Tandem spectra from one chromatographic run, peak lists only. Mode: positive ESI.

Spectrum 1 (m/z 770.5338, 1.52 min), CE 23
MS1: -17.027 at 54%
• 166.1426,74%
• 273.2531,84%
• 384.8254,79%
• 624.4684,100%

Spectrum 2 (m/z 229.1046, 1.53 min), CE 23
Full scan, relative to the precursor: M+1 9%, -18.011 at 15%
• 54.9182,1%
• 59.0041,1%
• 62.9722,1%
• 174.1883,1%
• 229.1045,100%

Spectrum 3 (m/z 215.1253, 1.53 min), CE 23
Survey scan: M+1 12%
• 215.0704,3%
• 215.0900,4%
• 215.1252,100%

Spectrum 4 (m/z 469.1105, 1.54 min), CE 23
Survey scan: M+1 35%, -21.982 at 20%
• 57.0462,1%
• 57.0662,1%
• 169.0327,1%
• 202.0780,8%
• 237.0762,2%
• 244.0710,1%
• 256.1030,1%
• 458.4431,1%
• 469.1110,100%

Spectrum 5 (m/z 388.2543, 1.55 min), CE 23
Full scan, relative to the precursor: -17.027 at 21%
• 88.1222,68%
• 132.8824,66%
• 311.1374,100%
• 311.1614,65%

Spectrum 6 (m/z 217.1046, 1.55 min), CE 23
• 50.9608,1%
• 57.9092,1%
• 80.9479,6%
• 90.9767,2%
• 98.0854,1%
• 155.0704,5%
• 182.8538,1%
• 202.0776,8%
• 217.1049,100%

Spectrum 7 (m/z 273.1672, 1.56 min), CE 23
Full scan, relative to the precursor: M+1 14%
• 273.1302,5%
• 273.1671,100%

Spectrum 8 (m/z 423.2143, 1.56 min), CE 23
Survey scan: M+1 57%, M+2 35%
• 56.0008,4%
• 96.0794,3%
• 102.8861,3%
• 202.0777,20%
• 228.9703,4%
• 245.8535,3%
• 374.7464,3%
• 423.2138,100%

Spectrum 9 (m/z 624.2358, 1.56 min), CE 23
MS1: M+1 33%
• 228.9660,100%
• 344.0315,80%
• 516.2540,77%
• 525.6554,80%
• 560.0591,78%
• 588.4688,73%

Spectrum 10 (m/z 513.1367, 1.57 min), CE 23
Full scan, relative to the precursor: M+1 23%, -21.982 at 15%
• 87.1115,1%
• 160.1241,1%
• 223.8925,2%
• 249.1120,1%
• 254.8234,2%
• 257.9450,2%
• 332.9063,1%
• 358.2800,2%
• 362.2114,2%
• 513.1380,100%

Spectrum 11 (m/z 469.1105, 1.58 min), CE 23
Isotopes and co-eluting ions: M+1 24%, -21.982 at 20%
• 118.1221,17%
• 202.0780,100%
• 228.9655,20%
• 344.3974,13%
• 447.2804,14%

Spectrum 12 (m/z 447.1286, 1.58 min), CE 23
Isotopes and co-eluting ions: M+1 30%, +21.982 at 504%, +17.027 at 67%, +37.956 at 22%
• 51.0121,77%
• 71.0632,82%
• 115.8588,81%
• 164.8113,80%
• 168.7992,79%
• 194.1004,77%
• 201.0704,74%
• 286.8444,83%
• 317.0729,85%
• 327.6567,100%
• 427.4588,94%

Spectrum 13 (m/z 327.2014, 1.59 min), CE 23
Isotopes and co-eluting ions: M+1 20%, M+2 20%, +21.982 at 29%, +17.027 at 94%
• 80.9361,100%
• 132.1305,97%
• 173.1626,86%
• 265.2489,96%

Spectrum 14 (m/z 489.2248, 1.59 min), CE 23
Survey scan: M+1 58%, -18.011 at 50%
• 80.9479,3%
• 156.8383,2%
• 256.8204,3%
• 299.8221,3%
• 304.6972,2%
• 305.2786,2%
• 400.9849,4%
• 489.2243,100%

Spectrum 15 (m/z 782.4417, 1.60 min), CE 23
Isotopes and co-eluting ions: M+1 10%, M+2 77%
• 198.8625,12%
• 202.0892,13%
• 228.9725,11%
• 254.8232,13%
• 256.8217,24%
• 258.8180,16%
• 314.7803,10%
• 372.7383,20%
• 374.7357,22%
• 376.7315,11%
• 428.6999,19%
• 430.6958,85%
• 432.6935,100%
• 434.6914,24%
• 488.6540,40%
• 490.6516,79%
• 546.6136,26%
• 548.6115,76%
• 550.6076,36%
• 606.5707,24%
• 608.5670,23%
• 666.5259,10%

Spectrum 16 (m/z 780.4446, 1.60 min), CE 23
• 108.9292,7%
• 167.0422,8%
• 196.8659,13%
• 254.8246,31%
• 256.8212,18%
• 314.7800,16%
• 370.7413,18%
• 372.7384,21%
• 428.6985,39%
• 430.6954,100%
• 432.6942,47%
• 486.6551,17%
• 488.6549,70%
• 490.6502,39%
• 546.6147,62%
• 548.6103,65%
• 604.5718,22%
• 606.5669,28%
• 726.2457,8%

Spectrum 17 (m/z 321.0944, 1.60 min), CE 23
• 82.0257,4%
• 172.8360,4%
• 202.0892,9%
• 294.7646,5%
• 321.0943,100%

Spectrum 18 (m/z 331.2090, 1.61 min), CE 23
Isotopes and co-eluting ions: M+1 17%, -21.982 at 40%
• 69.9214,1%
• 93.0825,1%
• 228.9660,1%
• 253.1307,1%
• 331.2091,100%

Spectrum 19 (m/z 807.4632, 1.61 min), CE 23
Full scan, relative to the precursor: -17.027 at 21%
• 202.0892,33%
• 228.9581,20%
• 228.9700,33%
• 254.8249,37%
• 259.1342,22%
• 370.7413,23%
• 372.7400,60%
• 430.6969,82%
• 432.6942,29%
• 455.7211,31%
• 457.7167,62%
• 459.7130,25%
• 488.6541,100%
• 490.6526,80%
• 515.6724,29%
• 517.6718,27%
• 546.6137,20%
• 548.6116,37%
• 573.6327,26%
• 575.6302,24%
• 604.5726,24%
• 606.5684,36%

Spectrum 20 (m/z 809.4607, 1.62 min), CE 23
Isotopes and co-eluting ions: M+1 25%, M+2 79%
• 180.8508,24%
• 228.9702,43%
• 256.8210,30%
• 372.7380,52%
• 374.7354,36%
• 430.6966,58%
• 432.6954,72%
• 434.6906,33%
• 457.7153,58%
• 459.7120,55%
• 481.4743,24%
• 488.6576,24%
• 490.6527,100%
• 492.6505,61%
• 492.9531,23%
• 515.6722,24%
• 517.6735,47%
• 548.6125,36%
• 550.6078,46%
• 575.6324,41%
• 608.5659,40%
• 633.5884,28%

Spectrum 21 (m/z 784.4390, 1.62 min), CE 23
• 133.0858,17%
• 136.8245,13%
• 196.8657,13%
• 202.0892,20%
• 254.8243,14%
• 256.8213,26%
• 314.7801,18%
• 316.7774,22%
• 372.7380,17%
• 374.7354,33%
• 430.6967,57%
• 432.6940,100%
• 434.6889,79%
• 436.6883,22%
• 488.6558,19%
• 490.6526,46%
• 548.6121,46%
• 550.6075,73%
• 552.6055,25%
• 608.5663,37%
• 610.5623,27%
• 668.5233,14%

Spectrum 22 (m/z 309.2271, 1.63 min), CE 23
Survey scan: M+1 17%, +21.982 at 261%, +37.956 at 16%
• 107.9909,27%
• 111.9458,26%
• 113.0429,31%
• 120.1200,26%
• 169.1513,27%
• 174.0583,100%
• 179.0011,29%
• 263.1209,37%

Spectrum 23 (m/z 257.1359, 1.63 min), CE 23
• 72.9739,1%
• 80.9479,5%
• 82.9448,2%
• 91.0876,1%
• 116.1559,1%
• 124.8547,1%
• 165.2092,1%
• 188.1066,1%
• 228.9646,3%
• 257.1359,100%

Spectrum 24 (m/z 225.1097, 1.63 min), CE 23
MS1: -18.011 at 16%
• 65.9081,3%
• 161.9737,2%
• 225.1098,100%

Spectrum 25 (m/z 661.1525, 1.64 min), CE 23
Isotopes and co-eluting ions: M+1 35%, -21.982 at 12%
• 215.0317,2%
• 237.0756,5%
• 335.1588,1%
• 429.1180,3%
• 446.0472,1%
• 452.8064,1%
• 661.1516,100%

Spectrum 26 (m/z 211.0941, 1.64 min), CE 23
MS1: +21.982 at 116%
• 50.9402,3%
• 82.9452,4%
• 144.0858,3%
• 144.9845,3%
• 160.2003,3%
• 193.1221,4%
• 193.2482,3%
• 211.0941,100%

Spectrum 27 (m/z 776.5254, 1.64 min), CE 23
• 124.8673,48%
• 167.1273,60%
• 187.8603,51%
• 197.1874,54%
• 202.0892,100%
• 716.4237,62%

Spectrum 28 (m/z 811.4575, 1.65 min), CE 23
• 188.1672,35%
• 273.2167,40%
• 327.7769,36%
• 374.7352,50%
• 432.6953,87%
• 434.6941,41%
• 459.7125,56%
• 490.6531,100%
• 517.6736,41%
• 550.6077,65%
• 577.6264,56%
• 610.5646,36%
• 624.4388,36%
• 739.7357,38%

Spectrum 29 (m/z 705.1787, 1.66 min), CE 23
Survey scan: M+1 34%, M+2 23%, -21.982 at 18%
• 150.0836,1%
• 228.9657,2%
• 237.0758,3%
• 318.8978,1%
• 322.1343,1%
• 495.3435,2%
• 687.1494,2%
• 705.1771,100%

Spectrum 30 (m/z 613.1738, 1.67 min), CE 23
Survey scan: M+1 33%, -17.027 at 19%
• 80.8678,40%
• 111.0095,44%
• 242.0589,42%
• 311.9442,43%
• 356.0691,63%
• 357.0659,100%
• 358.0688,63%
• 496.2403,53%
• 545.9432,46%

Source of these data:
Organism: Homo sapiens
Instrument: Thermo Orbitrap Exploris 240
Time: 72 hours post infection
Treatment: mock infection
Strain: HFF-hTERT fibroblasts
Material: cultured fibroblast cells
Sample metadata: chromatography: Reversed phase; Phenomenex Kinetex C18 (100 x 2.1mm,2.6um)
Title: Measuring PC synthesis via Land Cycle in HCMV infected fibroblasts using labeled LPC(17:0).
